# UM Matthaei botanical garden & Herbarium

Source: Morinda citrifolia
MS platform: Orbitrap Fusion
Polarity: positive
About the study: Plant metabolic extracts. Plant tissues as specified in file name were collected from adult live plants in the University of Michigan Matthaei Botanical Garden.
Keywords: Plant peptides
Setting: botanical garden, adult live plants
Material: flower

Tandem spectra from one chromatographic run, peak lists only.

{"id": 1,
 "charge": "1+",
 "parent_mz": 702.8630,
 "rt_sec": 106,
 "mz_array": [82.0631, 86.9909, 90.9773, 158.9644, 226.9509, 362.9272, 449.6932, 517.4536],
 "intensity_array": [40, 47, 63, 162, 999, 160, 44, 47]}

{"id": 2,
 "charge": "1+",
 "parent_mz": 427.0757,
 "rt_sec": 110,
 "mz_array": [170.9964, 189.0066, 201.0070, 219.0176, 243.0174, 261.0276, 265.0226, 273.0280, 279.0382, 291.0384, 321.0487, 333.0500, 381.0705, 427.0759],
 "intensity_array": [96, 105, 106, 99, 195, 999, 131, 80, 532, 247, 384, 55, 72, 155]}

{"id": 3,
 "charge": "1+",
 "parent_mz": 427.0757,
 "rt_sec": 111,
 "mz_array": [170.9967, 189.0066, 201.0073, 219.0178, 238.0052, 243.0171, 261.0276, 265.0230, 273.0282, 279.0384, 291.0381, 321.0495, 351.0605, 427.0751],
 "intensity_array": [81, 73, 123, 115, 52, 144, 999, 163, 105, 449, 194, 305, 64, 164]}

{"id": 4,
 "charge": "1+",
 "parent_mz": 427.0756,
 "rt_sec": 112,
 "mz_array": [158.9963, 170.9968, 189.0073, 219.0187, 243.0181, 261.0278, 261.0555, 265.0224, 272.7346, 273.0300, 279.0381, 291.0399, 321.0488, 427.0760],
 "intensity_array": [56, 133, 85, 155, 160, 999, 72, 113, 55, 59, 450, 173, 257, 170]}

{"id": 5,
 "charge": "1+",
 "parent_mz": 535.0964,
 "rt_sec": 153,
 "mz_array": [63.0269, 166.0883, 260.7769, 277.0024, 295.0120, 313.0224, 319.0116, 337.0223, 338.1291, 338.1652, 355.0331, 457.0632, 475.0773, 503.0689],
 "intensity_array": [54, 64, 93, 157, 999, 793, 95, 982, 109, 141, 888, 134, 298, 301]}

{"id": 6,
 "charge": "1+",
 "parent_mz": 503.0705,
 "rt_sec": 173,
 "mz_array": [201.8713, 237.0290, 277.0013, 280.9961, 295.0122, 313.0221, 337.0225, 338.1437, 338.1815, 355.0325, 393.8722, 460.2229, 475.0768, 503.0690],
 "intensity_array": [73, 70, 160, 90, 999, 599, 571, 154, 92, 376, 67, 74, 123, 87]}

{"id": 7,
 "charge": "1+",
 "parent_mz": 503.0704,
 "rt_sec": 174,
 "mz_array": [177.0070, 277.0021, 280.9962, 294.9791, 295.0121, 299.0097, 313.0226, 319.0124, 331.0315, 337.0223, 355.0329, 379.1278, 475.0754, 503.0677],
 "intensity_array": [44, 110, 77, 48, 999, 50, 772, 95, 89, 575, 514, 46, 115, 109]}

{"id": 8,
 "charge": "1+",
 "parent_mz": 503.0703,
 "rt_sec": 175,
 "mz_array": [177.0074, 262.9866, 277.0025, 280.9971, 295.0122, 313.0224, 331.0320, 337.0223, 337.0586, 338.1191, 338.1552, 355.0337, 475.0761, 503.0721],
 "intensity_array": [81, 56, 146, 50, 999, 683, 77, 545, 52, 62, 62, 412, 105, 60]}

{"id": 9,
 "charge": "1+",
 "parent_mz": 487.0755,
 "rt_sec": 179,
 "mz_array": [158.9967, 219.0179, 237.0075, 249.0071, 251.0215, 267.0174, 279.0150, 297.0274, 303.0148, 321.0276, 338.1385, 339.0379, 459.0799, 487.0725],
 "intensity_array": [130, 136, 98, 113, 235, 113, 316, 354, 331, 700, 132, 999, 211, 148]}

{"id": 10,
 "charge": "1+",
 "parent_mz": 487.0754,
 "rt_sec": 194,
 "mz_array": [158.9962, 251.0218, 267.0167, 269.0326, 279.0176, 297.0283, 303.0149, 309.0273, 321.0269, 338.0925, 339.0378, 381.0491, 459.0797, 487.0733],
 "intensity_array": [119, 279, 123, 173, 402, 410, 357, 144, 827, 156, 999, 112, 236, 160]}

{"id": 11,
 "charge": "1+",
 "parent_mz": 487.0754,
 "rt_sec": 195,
 "mz_array": [237.0070, 251.0216, 267.0164, 279.0177, 297.0275, 303.0172, 315.0402, 321.0275, 339.0386, 351.0376, 357.0494, 441.0691, 459.0779, 487.0757],
 "intensity_array": [143, 270, 188, 341, 357, 271, 114, 705, 999, 95, 190, 195, 275, 155]}

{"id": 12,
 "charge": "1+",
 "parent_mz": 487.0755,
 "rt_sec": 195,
 "mz_array": [219.0175, 237.0050, 251.0223, 279.0168, 297.0281, 303.0176, 321.0275, 339.0379, 351.0385, 357.0501, 381.0466, 441.0682, 459.0808, 487.0723],
 "intensity_array": [90, 97, 195, 321, 286, 252, 646, 999, 112, 123, 145, 117, 216, 141]}

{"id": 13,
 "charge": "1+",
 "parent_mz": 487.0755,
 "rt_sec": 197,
 "mz_array": [219.0168, 249.0070, 251.0223, 267.0167, 279.0170, 297.0267, 303.0145, 321.0270, 339.0382, 357.0483, 381.0482, 441.0692, 459.0782, 487.0750],
 "intensity_array": [132, 130, 286, 204, 212, 369, 360, 877, 999, 127, 113, 133, 216, 121]}

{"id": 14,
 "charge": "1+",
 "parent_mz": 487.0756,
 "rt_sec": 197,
 "mz_array": [219.0173, 229.0010, 237.0060, 251.0219, 267.0181, 279.0177, 297.0263, 303.0145, 321.0271, 339.0384, 357.0468, 381.0469, 459.0798, 487.0751],
 "intensity_array": [105, 108, 148, 268, 117, 456, 343, 398, 809, 999, 141, 114, 185, 165]}

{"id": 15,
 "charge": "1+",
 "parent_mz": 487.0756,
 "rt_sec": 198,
 "mz_array": [177.0070, 237.0068, 251.0220, 267.0178, 279.0172, 297.0280, 303.0148, 309.0290, 321.0274, 339.0382, 357.0496, 381.0457, 459.0811, 487.0768],
 "intensity_array": [106, 122, 255, 142, 367, 399, 310, 120, 739, 999, 126, 109, 260, 190]}

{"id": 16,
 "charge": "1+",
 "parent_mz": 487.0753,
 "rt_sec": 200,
 "mz_array": [158.9963, 219.0171, 237.0278, 251.0220, 267.0166, 279.0172, 297.0277, 303.0146, 321.0276, 339.0382, 357.0476, 441.0687, 459.0806, 487.0769],
 "intensity_array": [113, 119, 109, 246, 169, 386, 410, 390, 836, 999, 124, 147, 257, 141]}

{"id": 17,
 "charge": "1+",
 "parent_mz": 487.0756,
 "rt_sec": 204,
 "mz_array": [219.0174, 237.0064, 237.0277, 251.0227, 279.0174, 297.0278, 303.0145, 309.0282, 315.0357, 321.0271, 339.0376, 381.0453, 459.0812, 487.0732],
 "intensity_array": [141, 103, 107, 265, 299, 388, 275, 149, 110, 643, 999, 107, 300, 126]}

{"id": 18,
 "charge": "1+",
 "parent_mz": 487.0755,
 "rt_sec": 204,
 "mz_array": [237.0058, 237.0280, 251.0224, 267.0169, 269.0334, 279.0179, 297.0284, 303.0145, 321.0277, 338.0703, 339.0380, 381.0468, 459.0791, 487.0755],
 "intensity_array": [123, 125, 274, 159, 109, 277, 385, 325, 729, 119, 999, 99, 245, 153]}

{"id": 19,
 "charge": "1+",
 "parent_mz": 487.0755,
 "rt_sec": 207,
 "mz_array": [237.0282, 251.0223, 267.0179, 279.0172, 297.0270, 303.0165, 309.0285, 321.0276, 338.0483, 338.0864, 339.0381, 351.0381, 459.0816, 487.0750],
 "intensity_array": [177, 288, 218, 321, 328, 331, 168, 826, 140, 188, 999, 155, 229, 173]}

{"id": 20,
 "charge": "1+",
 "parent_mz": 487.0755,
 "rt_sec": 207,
 "mz_array": [219.0173, 237.0286, 251.0229, 267.0177, 279.0179, 297.0279, 303.0168, 321.0273, 339.0382, 339.0756, 351.0374, 381.0447, 459.0804, 487.0742],
 "intensity_array": [91, 98, 202, 112, 350, 351, 270, 580, 999, 102, 117, 114, 194, 115]}

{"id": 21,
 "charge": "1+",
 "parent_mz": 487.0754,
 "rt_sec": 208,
 "mz_array": [237.0072, 237.0289, 251.0224, 255.0164, 279.0155, 297.0284, 303.0155, 321.0271, 338.0522, 339.0379, 357.0462, 441.0702, 459.0794, 487.0721],
 "intensity_array": [116, 104, 315, 106, 309, 456, 279, 708, 122, 999, 103, 154, 200, 232]}

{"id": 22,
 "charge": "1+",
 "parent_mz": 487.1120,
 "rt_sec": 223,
 "mz_array": [67.0312, 120.0997, 127.8932, 309.0664, 327.0742, 338.1019, 338.1385, 338.2068, 441.1065],
 "intensity_array": [37, 37, 38, 129, 395, 72, 66, 44, 999]}

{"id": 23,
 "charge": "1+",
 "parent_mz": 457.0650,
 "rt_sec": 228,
 "mz_array": [158.9963, 177.0070, 249.0061, 267.0171, 291.0176, 303.0372, 309.0276, 327.0394, 338.0708, 351.0381, 379.0340, 411.0564, 429.0710, 457.0653],
 "intensity_array": [143, 161, 341, 999, 150, 81, 599, 196, 89, 324, 193, 193, 268, 89]}

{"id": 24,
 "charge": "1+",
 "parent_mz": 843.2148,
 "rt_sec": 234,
 "mz_array": [60.0828, 97.0360, 115.1537, 148.8327, 321.0307, 421.9766, 425.1035, 459.0794, 681.1625, 843.2144],
 "intensity_array": [36, 54, 44, 48, 51, 59, 117, 161, 162, 999]}

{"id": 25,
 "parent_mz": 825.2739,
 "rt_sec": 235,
 "mz_array": [163.0386, 164.0420, 177.0541, 191.0337, 192.0368, 205.0493, 206.0526, 207.0546, 223.0598, 224.0629, 225.0650, 241.0696, 242.0733, 459.0798],
 "intensity_array": [227, 127, 200, 209, 95, 999, 599, 227, 770, 442, 219, 135, 95, 135]}

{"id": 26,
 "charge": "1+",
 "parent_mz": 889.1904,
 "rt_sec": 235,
 "mz_array": [84.9043, 251.0249, 276.0331, 297.0276, 312.9320, 321.0268, 328.1129, 339.0381, 441.0685, 459.0792, 487.0709, 501.0890, 787.9075],
 "intensity_array": [55, 54, 63, 111, 59, 114, 61, 207, 428, 999, 118, 297, 70]}

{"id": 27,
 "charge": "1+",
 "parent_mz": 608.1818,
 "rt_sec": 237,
 "mz_array": [69.9933, 85.9123, 159.0444, 163.0363, 175.0388, 187.0386, 215.0331, 235.0595, 269.7290, 278.7613, 305.0643, 333.0595, 351.0705, 516.3120],
 "intensity_array": [25, 29, 123, 25, 999, 236, 40, 50, 27, 26, 117, 180, 409, 32]}

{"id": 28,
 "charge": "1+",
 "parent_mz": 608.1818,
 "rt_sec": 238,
 "mz_array": [55.9454, 128.8642, 159.0430, 175.0385, 187.0388, 215.0336, 282.3412, 305.0648, 333.0587, 351.0704],
 "intensity_array": [61, 60, 117, 999, 199, 66, 68, 149, 308, 514]}

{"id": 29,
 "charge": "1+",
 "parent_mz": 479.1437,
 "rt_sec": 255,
 "mz_array": [51.9254, 53.0706, 163.0383, 219.0179, 223.2671, 237.0275, 301.0958, 317.0650, 319.1057, 338.1176, 338.1578, 361.1587, 433.1375, 451.1430],
 "intensity_array": [37, 38, 51, 83, 50, 61, 532, 66, 753, 93, 114, 58, 999, 55]}

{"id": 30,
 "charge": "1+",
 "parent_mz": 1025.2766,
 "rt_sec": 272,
 "mz_array": [147.0437, 175.0389, 193.0494, 235.0598, 253.0709, 303.0501, 303.0838, 313.0344, 338.0960, 338.1349, 537.1028, 555.1163, 780.7785, 891.6233],
 "intensity_array": [115, 164, 84, 117, 71, 999, 63, 224, 49, 111, 155, 61, 50, 49]}

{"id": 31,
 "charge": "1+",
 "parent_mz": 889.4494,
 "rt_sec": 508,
 "mz_array": [126.1471, 313.2728, 333.1512, 334.1544, 335.1662, 338.1128, 338.1476, 353.1760, 465.1676, 471.1588, 483.1782, 575.5007, 647.4282, 727.3973],
 "intensity_array": [63, 185, 154, 80, 999, 69, 145, 78, 70, 572, 72, 154, 105, 80]}

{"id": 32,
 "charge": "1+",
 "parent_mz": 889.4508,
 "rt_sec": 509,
 "mz_array": [313.2726, 314.9571, 333.1521, 335.1663, 337.2754, 338.0985, 426.9979, 465.1653, 471.1602, 508.1505, 575.5037, 685.2123, 727.3956, 779.2192],
 "intensity_array": [182, 72, 87, 999, 79, 121, 57, 101, 423, 63, 309, 59, 68, 68]}

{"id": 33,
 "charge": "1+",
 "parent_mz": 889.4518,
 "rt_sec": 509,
 "mz_array": [76.0457, 313.2724, 333.1484, 335.1662, 338.1322, 353.1750, 376.1949, 431.3043, 471.1580, 489.1690, 507.3368, 575.5040, 745.6943],
 "intensity_array": [53, 136, 127, 999, 136, 112, 73, 69, 529, 71, 65, 190, 94]}
